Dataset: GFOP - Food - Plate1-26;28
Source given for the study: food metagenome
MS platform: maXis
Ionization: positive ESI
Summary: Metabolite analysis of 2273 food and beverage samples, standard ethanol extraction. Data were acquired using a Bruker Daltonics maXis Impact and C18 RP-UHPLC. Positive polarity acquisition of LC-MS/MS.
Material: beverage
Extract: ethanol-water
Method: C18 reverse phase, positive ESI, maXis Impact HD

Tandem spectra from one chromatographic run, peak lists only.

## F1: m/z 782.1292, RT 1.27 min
No., peak_mz, abundance
1, 144.0809, 999
2, 622.0291, 240
3, 161.1084, 221
4, 145.0839, 136
5, 159.0622, 50
6, 623.0337, 41
7, 337.1288, 31

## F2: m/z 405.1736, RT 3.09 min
No., peak_mz, abundance
1, 405.1744, 999
2, 151.0392, 536
3, 139.0390, 391
4, 207.0659, 249
5, 251.0539, 223
6, 147.0451, 176
7, 123.0430, 158
8, 205.0499, 145
9, 163.0399, 94
10, 165.0557, 79

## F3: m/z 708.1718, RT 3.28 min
No., peak_mz, abundance
1, 329.0803, 999
2, 251.0541, 776
3, 633.1378, 619
4, 708.1683, 501
5, 579.1255, 382
6, 458.1235, 312
7, 383.0917, 245
8, 130.0481, 226
9, 634.1398, 206
10, 312.0512, 178

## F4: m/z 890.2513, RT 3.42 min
No., peak_mz, abundance
1, 596.1555, 999
2, 467.1129, 595
3, 521.1230, 333
4, 597.1578, 314
5, 347.0582, 189
6, 468.1160, 160
7, 324.0560, 120
8, 153.0178, 118
9, 375.0524, 93
10, 522.1270, 92

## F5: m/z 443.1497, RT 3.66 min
No., peak_mz, abundance
1, 161.0593, 999
2, 133.0661, 326
3, 193.0849, 199
4, 162.0641, 142
5, 105.0726, 77
6, 251.0725, 63
7, 130.0506, 51
8, 122.0266, 45
9, 134.0692, 42

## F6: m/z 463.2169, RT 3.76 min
No., peak_mz, abundance
1, 463.2147, 999
2, 303.0511, 229
3, 331.1732, 65
4, 304.0503, 41

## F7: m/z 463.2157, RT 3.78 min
No., peak_mz, abundance
1, 303.0496, 999
2, 463.2151, 273
3, 304.0533, 139
4, 120.0853, 33

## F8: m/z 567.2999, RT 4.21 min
No., peak_mz, abundance
1, 567.2966, 999
2, 564.2891, 285
3, 564.7950, 145
4, 317.0677, 91
5, 565.2885, 75
6, 177.1137, 47
7, 133.0854, 44

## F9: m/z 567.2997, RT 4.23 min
No., peak_mz, abundance
1, 567.2996, 999
2, 564.2886, 249
3, 564.7950, 165
4, 565.2919, 54

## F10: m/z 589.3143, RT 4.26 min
No., peak_mz, abundance
1, 589.3115, 999
2, 586.3029, 263
3, 586.8046, 133
4, 89.0627, 46
5, 349.1840, 43
6, 133.0880, 37
7, 393.2011, 29
8, 587.3134, 29

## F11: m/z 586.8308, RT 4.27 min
No., peak_mz, abundance
1, 558.0172, 999
2, 133.0866, 766
3, 89.0615, 369

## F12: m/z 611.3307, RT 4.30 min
No., peak_mz, abundance
1, 611.3239, 999
2, 608.3155, 263
3, 608.8168, 188
4, 609.3173, 79
5, 89.0610, 56
6, 133.0852, 54
7, 393.2016, 27

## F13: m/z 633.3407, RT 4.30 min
No., peak_mz, abundance
1, 633.3398, 999
2, 630.8344, 130
3, 631.3355, 77
4, 630.3315, 73
5, 133.0871, 61
6, 145.0470, 56
7, 103.0379, 54

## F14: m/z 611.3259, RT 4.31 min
No., peak_mz, abundance
1, 611.3248, 999
2, 608.3204, 279
3, 608.8219, 186
4, 609.3188, 80
5, 89.0609, 77
6, 133.0831, 54
7, 261.1339, 42

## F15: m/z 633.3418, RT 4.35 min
No., peak_mz, abundance
1, 633.3367, 999
2, 630.3269, 247
3, 630.8288, 182
4, 133.0851, 49
5, 631.3291, 43
6, 437.2352, 39
7, 631.8363, 31
8, 323.1489, 24

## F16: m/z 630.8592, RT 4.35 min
No., peak_mz, abundance
1, 133.0856, 999
2, 437.2380, 955
3, 89.0592, 889
4, 481.2656, 808
5, 349.1828, 801
6, 393.2074, 691

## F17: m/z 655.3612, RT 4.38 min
No., peak_mz, abundance
1, 655.3519, 999
2, 652.3417, 204
3, 652.8479, 118
4, 653.3416, 93
5, 133.0878, 52
6, 89.0618, 33
7, 437.2386, 25
8, 177.1110, 20

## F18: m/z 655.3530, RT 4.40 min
No., peak_mz, abundance
1, 655.3523, 999
2, 652.3411, 176
3, 652.8412, 103
4, 393.2021, 59
5, 133.0858, 59
6, 653.3442, 55
7, 89.0603, 46
8, 437.2388, 39

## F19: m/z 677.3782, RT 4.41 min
No., peak_mz, abundance
1, 674.3522, 999
2, 674.8538, 727
3, 675.3618, 528
4, 133.0878, 405
5, 477.2262, 177
6, 652.8433, 174

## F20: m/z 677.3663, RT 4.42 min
No., peak_mz, abundance
1, 677.3647, 999
2, 674.3560, 241
3, 674.8592, 68
4, 133.0826, 62
5, 675.3714, 39
6, 261.1316, 26
7, 481.2565, 26

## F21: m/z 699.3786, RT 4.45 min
No., peak_mz, abundance
1, 699.3754, 999
2, 696.3704, 163
3, 696.8721, 107
4, 89.0604, 50
5, 622.0367, 44
6, 133.0875, 42
7, 437.2390, 42
8, 697.3730, 34

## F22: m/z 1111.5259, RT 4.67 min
No., peak_mz, abundance
1, 1111.5295, 999
2, 453.3355, 58
3, 435.3258, 54
4, 307.1055, 41
5, 145.0500, 39
6, 491.1397, 39
7, 454.3378, 29
8, 163.0593, 27
9, 127.0378, 22
10, 995.4547, 20

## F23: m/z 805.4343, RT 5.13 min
No., peak_mz, abundance
1, 805.4333, 999
2, 644.0106, 34

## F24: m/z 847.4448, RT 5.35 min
No., peak_mz, abundance
1, 847.4445, 999
2, 453.3411, 39
3, 435.3323, 26

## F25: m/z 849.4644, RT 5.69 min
No., peak_mz, abundance
1, 453.3366, 999
2, 435.3246, 874
3, 454.3400, 335
4, 436.3287, 238
5, 187.0610, 114
6, 455.3465, 113
7, 127.0423, 77
8, 247.0823, 75
9, 97.0295, 73
10, 313.2166, 59

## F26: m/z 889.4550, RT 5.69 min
No., peak_mz, abundance
1, 889.4536, 999

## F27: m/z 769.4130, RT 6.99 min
No., peak_mz, abundance
1, 769.4153, 999
2, 145.0497, 50

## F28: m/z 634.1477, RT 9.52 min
No., peak_mz, abundance
1, 634.1510, 999
2, 357.0691, 140
3, 358.0683, 101
4, 356.0654, 82
5, 225.0621, 73
6, 301.0600, 68
7, 355.0787, 50
8, 373.1133, 49

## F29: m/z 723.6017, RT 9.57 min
No., peak_mz, abundance
1, 723.6008, 999

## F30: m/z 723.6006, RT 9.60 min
No., peak_mz, abundance
1, 723.6006, 999
2, 603.5322, 15
3, 721.4768, 10
4, 626.5184, 10
5, 601.5247, 10
6, 623.5017, 8
7, 625.5295, 8
8, 604.5374, 7

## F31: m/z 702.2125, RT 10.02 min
No., peak_mz, abundance
1, 355.0693, 999
2, 359.0300, 495
3, 299.0616, 490
4, 223.0639, 410
5, 356.0709, 400
6, 603.5361, 361
7, 371.1018, 272
8, 429.0909, 268
9, 357.0714, 255
10, 285.0079, 179

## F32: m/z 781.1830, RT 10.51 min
No., peak_mz, abundance
1, 184.0726, 999
2, 146.9821, 223
3, 723.4905, 145
4, 599.4999, 126
5, 781.1896, 105
6, 577.5247, 94
7, 724.4949, 87
8, 578.5247, 62
9, 600.5035, 36
10, 190.9018, 34

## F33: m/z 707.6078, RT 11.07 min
No., peak_mz, abundance
1, 707.6064, 999
2, 705.5900, 22
3, 203.0509, 10

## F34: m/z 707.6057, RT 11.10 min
No., peak_mz, abundance
1, 707.6060, 999
2, 705.5914, 143
3, 203.0530, 34

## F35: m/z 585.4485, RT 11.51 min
No., peak_mz, abundance
1, 585.4501, 999
2, 283.2610, 69
3, 530.4044, 54
4, 529.3897, 50

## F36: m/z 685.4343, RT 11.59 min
No., peak_mz, abundance
1, 685.4367, 999
2, 683.4317, 55

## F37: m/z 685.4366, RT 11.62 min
No., peak_mz, abundance
1, 685.4371, 999
2, 683.4695, 38

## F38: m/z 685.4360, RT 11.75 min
No., peak_mz, abundance
1, 685.4363, 999
2, 685.2905, 6

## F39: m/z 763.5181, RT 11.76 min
No., peak_mz, abundance
1, 101.0717, 999
2, 184.0743, 466
3, 102.0739, 103
4, 760.5738, 46
5, 761.0096, 43
6, 185.0757, 33

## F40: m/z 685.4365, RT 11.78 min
No., peak_mz, abundance
1, 685.4362, 999

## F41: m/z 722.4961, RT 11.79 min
No., peak_mz, abundance
1, 685.4366, 999
2, 686.4395, 234
3, 607.3918, 131
4, 551.3295, 120
5, 663.4556, 82
6, 495.2661, 78
7, 608.3941, 50
8, 552.3326, 49
9, 664.4600, 35
10, 496.2705, 33

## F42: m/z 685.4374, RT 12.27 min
No., peak_mz, abundance
1, 685.4365, 999
2, 683.4407, 35

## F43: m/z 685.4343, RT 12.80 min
No., peak_mz, abundance
1, 685.4349, 999

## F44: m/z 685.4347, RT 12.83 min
No., peak_mz, abundance
1, 685.4344, 999
2, 237.9826, 89
3, 181.0840, 45
